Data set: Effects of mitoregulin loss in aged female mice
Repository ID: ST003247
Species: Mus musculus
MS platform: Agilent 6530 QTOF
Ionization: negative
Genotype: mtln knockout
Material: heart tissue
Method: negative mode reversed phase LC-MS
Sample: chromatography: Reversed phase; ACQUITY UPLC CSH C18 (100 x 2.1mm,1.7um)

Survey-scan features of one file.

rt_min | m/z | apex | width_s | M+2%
12.21 | 723.5 | 1.0e4 | 6 | 5
12.21 | 724.0 | 9.4e3 | 6 | -
12.22 | 1469.9 | 1.4e3 | 10 | -
12.33 | 737.0 | 8.4e2 | 9 | -
12.34 | 1474.0 | 4.2e3 | 8 | -
12.35 | 1498.0 | 9.0e3 | 8 | -
12.35 | 748.5 | 1.8e3 | 9 | -
12.35 | 749.0 | 1.7e3 | 9 | -
12.35 | 736.5 | 7.9e2 | 9 | -
12.41 | 1524.0 | 1.2e3 | 9 | -
12.43 | 126.9 | 3.0e3 | 16 | -
12.56 | 1424.0 | 1.1e3 | 11 | -
12.62 | 724.5 | 2.8e3 | 8 | -
12.62 | 725.0 | 2.4e3 | 8 | -
12.63 | 1450.0 | 2.9e4 | 7 | -
12.65 | 1472.0 | 1.1e3 | 9 | -
12.71 | 1476.0 | 4.1e3 | 8 | -
12.71 | 738.0 | 5.7e2 | 8 | -
12.72 | 737.5 | 6.5e2 | 8 | -
12.74 | 1500.0 | 7.1e2 | 10 | -
13.01 | 1426.0 | 8.7e2 | 9 | -
13.03 | 1452.0 | 5.8e3 | 9 | -
13.03 | 726.0 | 7.6e2 | 9 | -
13.05 | 725.5 | 9.2e2 | 9 | -
13.05 | 1474.0 | 7.0e2 | 11 | -
13.10 | 1478.0 | 1.9e3 | 8 | -
13.31 | 276.8 | 8.0e2 | 18 | -
13.37 | 147.0 | 7.6e2 | 14 | -
13.38 | 1428.0 | 6.4e2 | 8 | -
13.45 | 211.9 | 8.6e2 | 24 | -
13.50 | 181.1 | 7.2e2 | 4 | -
13.55 | 230.0 | 5.8e2 | 14 | -
13.57 | 181.1 | 1.2e3 | 8 | -
13.76 | 276.8 | 8.6e2 | 14 | -
13.78 | 211.9 | 1.0e3 | 16 | -
14.00 | 113.0 | 4.9e3 | 11 | -
14.00 | 181.1 | 1.5e3 | 11 | -
14.01 | 249.0 | 6.0e2 | 12 | -
14.02 | 230.0 | 6.3e2 | 13 | -
14.19 | 958.9 | 5.9e2 | 6 | -
